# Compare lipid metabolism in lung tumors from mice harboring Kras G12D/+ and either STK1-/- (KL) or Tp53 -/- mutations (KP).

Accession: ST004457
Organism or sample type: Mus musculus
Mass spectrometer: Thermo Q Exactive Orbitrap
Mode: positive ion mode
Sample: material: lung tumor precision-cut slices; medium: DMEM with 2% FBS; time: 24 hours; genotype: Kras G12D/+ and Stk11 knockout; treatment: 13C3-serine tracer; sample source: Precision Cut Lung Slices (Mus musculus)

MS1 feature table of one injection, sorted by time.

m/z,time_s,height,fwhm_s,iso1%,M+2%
880.759,902,6.8e5,13,-,-
706.598,902,6.0e6,6,42,12
716.634,902,2.4e6,17,54,22
883.825,902,7.9e5,35,-,-
876.731,902,7.8e5,13,57,-
865.714,903,2.3e6,7,63,24
664.660,903,1.1e6,5,65,106
1533.397,904,1.9e6,8,-,-
1554.374,904,1.7e6,7,123,85
1480.359,904,1.1e6,10,-,-
1551.364,904,7.1e5,8,102,-
809.706,904,9.8e5,12,-,-
1482.365,904,7.2e5,9,-,-
709.692,905,3.3e6,8,-,-
1477.349,905,7.0e5,6,120,-
1532.394,905,2.0e6,9,-,-
1534.404,906,1.4e6,12,84,61
711.700,906,1.1e6,8,37,-
614.624,906,6.4e6,7,56,24
817.715,906,1.3e6,5,-,-
1481.362,906,1.1e6,8,-,-
742.635,906,1.1e6,8,-,-
637.651,907,1.1e6,7,-,-
748.613,907,8.3e5,7,63,-
594.618,907,7.0e5,8,-,-
688.600,907,3.8e6,8,51,-
710.696,907,1.8e6,9,-,-
655.661,907,1.6e6,7,-,-
602.624,907,9.6e5,7,-,-
1258.272,907,7.9e5,5,-,-
608.634,909,7.4e6,7,41,9
556.530,910,8.1e6,7,36,7
1491.007,910,7.9e5,9,75,62
809.779,911,9.1e5,29,-,-
1348.281,911,9.0e5,3,81,81
718.599,911,8.2e5,6,46,-
1327.304,911,7.4e5,4,83,40
822.719,912,1.0e6,6,57,-
1449.981,912,2.5e6,6,88,-
1350.374,912,1.1e6,11,-,-
960.886,912,9.7e5,14,-,-
599.504,913,4.3e6,7,42,-
1467.008,913,3.3e6,7,104,-
808.776,913,1.9e6,18,-,-
698.642,913,1.8e6,6,48,27
1471.963,913,1.2e6,7,94,66
859.722,913,9.2e5,8,-,-
606.553,913,7.8e5,6,-,-
823.683,913,6.9e5,6,65,-
832.774,914,2.9e6,13,47,-
620.634,914,2.7e6,5,44,-
1352.373,914,1.6e6,10,82,56
581.551,914,9.2e5,6,-,-
852.646,914,1.2e6,6,48,-
1451.989,914,1.2e6,6,-,-
598.577,915,1.4e6,7,40,-
858.719,915,1.4e6,7,-,-
817.713,915,9.3e5,17,-,-
718.634,915,2.2e6,15,54,15
694.598,915,1.7e6,8,50,-
1351.374,915,1.5e6,10,-,-
603.535,915,1.4e6,17,36,-
656.631,915,9.1e5,6,46,-
905.779,915,7.2e5,10,44,-
837.698,916,1.2e6,6,57,-
732.614,916,1.1e6,7,58,-
921.312,916,8.9e5,6,-,-
659.598,916,3.4e6,6,52,-
674.608,917,2.0e6,14,56,-
872.735,917,1.5e6,7,65,19
887.839,917,1.4e6,16,79,110
920.312,917,1.0e6,6,-,-
1399.965,917,9.7e5,13,75,-
810.719,917,7.1e5,8,-,-
856.680,918,8.1e5,7,66,-
881.758,918,3.1e6,16,50,-
952.777,918,2.4e6,11,56,-
1416.992,918,1.3e6,12,75,-
886.835,918,1.0e6,14,-,-
908.734,918,7.1e5,9,85,-
885.803,919,5.9e6,15,50,18
891.853,919,1.7e6,17,45,50
699.678,919,1.6e6,14,52,-
890.850,919,1.5e6,19,-,-
897.733,919,8.8e5,15,-,-
921.834,919,7.0e5,7,-,-
906.752,920,1.0e6,18,-,-
865.765,920,1.0e6,17,71,-
625.576,920,6.8e5,7,36,-
884.767,921,3.6e6,16,-,-
647.559,921,2.1e6,6,43,-
887.747,921,2.0e6,18,66,-
894.693,921,1.0e6,13,-,-
883.764,921,7.8e5,14,-,-
900.743,921,1.0e6,17,55,-
810.756,921,6.8e5,9,-,-
882.821,922,3.7e6,18,-,-
647.459,922,2.2e6,7,48,-
801.661,922,7.0e5,8,-,-
885.771,922,1.8e6,16,-,-
883.720,922,7.0e5,10,-,-
909.789,923,1.2e6,14,-,-
848.736,923,1.1e6,6,61,-
954.849,924,6.1e6,34,-,-
786.415,924,1.8e6,6,36,-
661.538,924,1.6e6,7,48,-
978.848,924,1.4e6,32,-,-
880.768,924,9.9e5,9,-,-
903.743,924,9.6e5,21,-,-
909.822,924,9.5e5,6,-,-
610.585,924,7.5e5,6,-,-
621.522,924,6.8e5,5,40,-
748.697,924,1.1e6,34,-,-
830.751,924,7.7e5,12,-,-
605.548,925,7.2e6,6,44,6
609.583,925,1.1e6,9,-,-
902.747,925,7.5e5,13,-,-
624.593,925,7.4e5,7,-,-
878.760,925,4.4e6,16,62,-
955.850,925,4.1e6,43,-,-
922.728,925,8.8e5,11,-,-
907.754,925,6.9e5,10,-,-
858.743,925,6.8e5,14,-,-
884.734,926,8.6e5,10,57,-
828.744,926,4.5e6,16,55,-
749.700,926,7.4e5,29,-,-
646.650,927,1.8e6,7,53,20
668.618,927,2.2e6,11,46,-
664.660,928,2.4e6,6,60,25
633.582,928,1.5e6,12,49,-
659.597,928,3.7e6,9,52,9
693.637,928,3.4e6,19,-,-
681.578,928,1.3e6,7,35,-
1489.417,929,8.1e5,7,52,-
1326.294,930,8.9e5,5,-,-
1536.413,930,7.2e5,7,63,96
636.656,930,6.8e6,7,39,-
675.645,930,5.6e6,7,-,-
1306.320,930,5.4e6,5,104,99
1328.303,930,3.5e6,5,87,82
1305.317,930,2.7e6,5,-,-
1509.400,930,2.0e6,5,115,-
1327.298,930,1.8e6,5,-,-
1304.312,930,1.3e6,6,-,-
713.715,930,1.1e6,6,58,-
674.642,931,5.9e6,7,-,-
757.617,931,4.1e6,7,32,-
1507.391,931,9.5e5,6,137,-
711.708,931,6.8e5,7,-,-
946.725,931,2.8e6,21,57,27
1447.962,931,1.0e6,8,109,-
573.488,931,9.8e5,12,-,-
929.807,931,8.7e5,16,43,-
845.748,932,2.3e6,9,-,-
712.587,932,1.6e6,6,54,-
977.758,932,8.3e5,10,-,-
1560.422,932,7.6e5,7,110,-
704.581,932,7.6e5,12,-,-
712.711,932,7.3e5,6,-,-
756.613,933,7.4e6,7,-,-
1443.007,933,2.1e6,9,85,42
1425.980,933,1.9e6,9,75,43
847.755,933,1.8e6,12,-,-
696.686,933,1.4e6,6,37,-
846.751,934,1.6e6,11,-,-
660.665,934,9.6e5,11,-,-
692.634,934,6.4e6,19,-,-
913.796,935,1.2e6,8,-,-
580.529,935,8.0e5,30,-,-
973.805,936,5.5e6,19,55,-
609.582,936,1.9e6,8,41,-
981.770,936,8.5e5,16,-,-
679.679,936,5.8e6,6,-,-
626.608,936,2.9e6,8,43,-
897.713,936,2.3e6,19,-,-
860.734,936,1.8e6,12,67,-
917.802,936,1.5e6,19,-,-
825.697,936,7.5e5,7,58,-
678.676,937,5.9e6,6,-,-
905.791,937,1.7e6,16,-,-
591.571,937,1.6e6,8,43,-
648.630,937,1.5e6,28,41,-
634.639,937,1.2e6,9,-,-
914.794,937,1.0e6,15,-,-
602.513,937,8.2e5,12,-,-
972.801,937,7.2e6,21,-,-
951.811,937,4.9e6,32,58,29
879.732,937,3.0e6,16,-,-
980.767,937,1.0e6,16,-,-
687.553,937,8.9e5,6,-,-
956.808,937,7.6e5,19,66,-
927.741,938,4.8e6,23,-,-
896.710,938,4.1e6,21,-,-
893.699,938,2.9e6,18,-,-
891.833,938,2.9e6,14,48,40
1055.298,938,2.8e6,6,-,-
935.828,938,2.5e6,23,-,-
939.842,938,1.7e6,21,-,-
1005.867,938,1.3e6,47,-,-
904.776,938,1.2e6,14,-,-
899.860,938,1.1e6,16,74,-
784.703,938,1.1e6,5,-,-
895.706,938,9.2e5,16,-,-
858.754,938,7.5e5,10,82,-
930.751,938,5.8e6,21,-,-
948.801,938,4.6e6,25,69,-
1000.815,938,1.5e6,16,-,-
1730.517,938,1.0e6,5,93,61
649.660,938,7.8e5,5,-,-
1736.476,938,6.9e5,13,50,-
895.847,939,1.4e6,13,-,-
742.649,939,3.5e6,16,57,-
1054.297,939,2.4e6,7,-,-
1056.295,939,2.3e6,7,58,36
906.795,939,1.1e6,15,-,-
898.857,939,1.0e6,14,-,-
940.845,939,9.0e5,20,-,-
894.844,939,9.0e5,15,-,-
996.801,940,3.5e6,15,75,-
931.813,940,9.9e5,10,88,-
901.867,940,8.3e5,17,62,77
883.809,940,8.0e6,15,-,-
889.826,940,5.9e6,17,52,-
922.727,940,4.0e6,11,60,24
931.754,940,3.4e6,23,-,-
938.838,940,1.7e6,15,-,-
929.746,940,1.2e6,17,-,-
896.851,940,9.1e5,12,-,-
686.642,940,8.6e5,4,56,-
728.634,941,1.9e6,7,54,-
936.832,941,1.9e6,20,-,-
897.854,941,1.5e6,14,-,-
918.806,941,8.4e5,17,-,-
881.799,941,5.7e6,16,84,-
622.649,941,2.9e6,6,38,15
801.698,941,8.9e5,14,67,-
941.849,941,7.8e5,17,-,-
674.608,941,7.2e5,6,-,-
894.703,942,1.8e6,16,-,-
890.770,942,8.6e5,15,74,-
999.812,942,2.4e6,18,-,-
700.624,944,1.1e6,8,57,-
732.614,944,6.9e6,8,50,13
695.638,944,1.8e6,9,28,-
928.743,945,2.9e6,23,-,-
952.835,945,2.7e6,34,70,-
937.836,945,2.5e6,24,-,-
933.822,945,1.8e6,16,-,-
934.824,945,1.8e6,24,-,-
932.756,945,1.4e6,23,-,-
688.587,945,1.3e6,6,42,-
768.650,945,1.3e6,7,50,-
782.629,945,8.6e5,10,55,-
943.714,945,1.1e6,24,68,45
694.634,946,3.7e6,9,-,-
931.833,946,2.3e6,26,-,-
956.848,946,1.8e6,71,-,-
934.787,946,9.1e5,23,-,-
602.623,946,1.2e6,7,55,-
523.472,946,1.2e6,20,42,-
812.735,947,1.6e6,12,54,-
1471.029,947,1.1e6,8,-,-
799.681,947,2.3e6,7,64,-
815.675,947,1.3e6,8,-,-
892.776,947,9.1e5,18,49,-
834.719,948,3.6e6,8,53,-
898.727,948,2.5e6,13,63,21
780.744,948,1.5e6,17,-,-
518.369,948,7.0e5,125,-,-
1473.978,948,1.3e6,9,94,55
957.849,948,1.0e6,26,-,-
814.671,949,2.1e6,7,-,-
1451.996,949,2.1e6,9,82,47
824.734,949,8.4e5,6,-,-
713.569,949,7.3e5,8,-,-
1469.023,950,2.9e6,9,83,-
930.831,951,6.1e6,27,-,-
848.737,951,4.1e6,6,57,-
813.699,951,3.0e6,7,58,-
601.519,951,1.9e6,10,36,-
552.507,951,1.1e6,49,-,-
827.713,951,1.2e6,17,68,-
853.692,951,1.2e6,9,47,-
933.788,951,9.2e5,21,-,-
1030.880,951,7.8e5,28,-,-
804.743,952,7.9e5,17,64,-
750.712,952,4.8e6,30,52,-
670.598,952,1.8e6,9,52,-
937.769,952,9.8e5,32,-,-
781.747,952,8.2e5,15,45,-
714.603,953,4.5e6,6,45,12
810.718,953,2.9e6,8,57,-
652.624,953,1.6e6,7,48,-
863.789,953,1.3e6,9,86,-
824.655,954,4.3e6,8,65,21
862.751,954,1.8e6,16,-,-
883.793,954,1.6e6,19,-,-
908.776,954,1.6e6,28,-,-
936.765,954,1.5e6,17,-,-
859.776,954,1.1e6,14,-,-
915.858,955,6.8e5,23,-,-
977.837,955,1.9e6,21,-,-
867.802,955,1.8e6,13,68,80
879.749,955,1.3e6,17,-,-
752.719,955,8.3e5,29,-,-
740.639,955,7.1e5,6,50,-
509.493,956,1.8e6,15,38,-
871.816,956,9.6e5,13,-,-
866.800,956,1.6e6,14,-,-
758.629,957,3.0e6,8,-,-
860.735,957,1.7e6,9,57,42
865.768,957,1.6e6,19,-,-
960.765,957,1.4e6,8,-,-
680.634,957,7.3e5,15,-,-
815.700,957,8.1e6,2,53,22
813.684,957,8.1e6,2,48,-
976.834,957,2.5e6,25,-,-
886.749,957,1.9e6,11,60,-
876.801,957,1.7e6,9,-,-
811.669,957,1.4e6,2,52,-
648.629,957,1.3e6,3,-,-
787.669,957,1.2e6,3,-,-
744.649,957,1.2e6,7,52,-
1691.487,957,1.1e6,15,-,-
860.777,957,9.5e5,11,-,-
820.702,957,9.0e5,8,71,-
859.715,958,2.4e6,14,50,-
869.699,958,2.3e6,17,-,-
857.769,958,5.9e6,17,53,-
868.837,958,5.8e6,16,-,-
907.773,958,2.4e6,28,-,-
801.697,958,1.4e6,8,57,-
759.632,958,1.2e6,8,-,-
825.697,958,1.1e6,8,48,-
934.879,958,9.6e5,23,-,-
1032.897,958,9.0e5,24,-,-
914.856,958,9.0e5,20,-,-
874.716,958,8.8e5,20,-,-
871.787,958,6.8e5,9,-,-
877.867,959,6.0e6,15,47,-
865.797,959,1.8e6,17,-,-
862.785,959,1.1e6,17,-,-
870.843,959,3.8e6,16,-,-
880.877,959,1.6e6,14,-,-
838.752,959,1.5e6,8,52,-
886.786,959,8.7e5,20,61,-
894.804,960,1.1e6,16,-,-
889.796,960,1.0e6,26,-,-
1688.477,960,1.0e6,13,-,-
859.747,960,7.7e5,18,-,-
1690.484,960,1.1e6,14,-,-
578.513,961,5.3e6,16,39,-
1687.536,961,1.0e6,12,57,-
869.778,961,9.0e5,18,-,-
931.773,961,7.9e5,17,-,-
873.853,961,7.7e6,15,63,95
720.650,961,3.5e6,9,46,13
575.503,961,3.5e6,23,45,-
881.881,961,1.5e6,15,-,-
870.702,961,1.5e6,16,-,-
685.613,961,1.2e6,8,-,-
853.727,962,8.7e6,19,60,23
856.797,962,8.1e6,18,-,-
871.847,962,6.7e6,16,71,-
872.710,962,5.3e6,21,60,-
554.513,962,2.4e6,17,36,-
864.765,962,2.1e6,21,-,-
866.770,962,2.0e6,12,65,96
912.765,962,1.9e6,16,-,-
893.802,962,1.8e6,17,-,-
908.837,962,1.3e6,27,-,-
890.794,962,1.2e6,17,43,-
1689.480,962,7.3e5,12,-,-
869.840,962,5.4e6,17,-,-
879.874,962,3.4e6,18,-,-
834.719,962,3.3e6,9,54,-
1685.528,962,2.2e6,12,86,-
1682.517,962,1.8e6,10,117,60
799.681,962,1.6e6,7,-,-
870.781,962,1.3e6,16,-,-
839.712,962,1.1e6,7,73,-
1687.475,962,1.0e6,14,-,-
793.612,962,8.9e5,6,-,-
1692.492,962,8.5e5,13,-,-
895.807,962,7.7e5,14,-,-
833.720,962,7.0e5,12,-,-
874.750,963,1.7e6,7,48,-
735.633,963,1.2e6,10,-,-
832.718,963,7.3e5,11,-,-
800.684,964,9.1e5,10,-,-
734.630,964,2.4e6,11,-,-
837.811,964,1.6e6,31,-,-
563.540,964,1.1e6,39,-,-
668.683,966,3.9e6,6,44,-
666.676,966,3.9e6,7,-,-
667.679,966,3.1e6,7,-,-
878.746,966,2.3e6,15,-,-
699.596,967,3.7e6,6,46,12
728.634,967,1.8e6,7,52,17
696.614,967,1.5e6,7,39,-
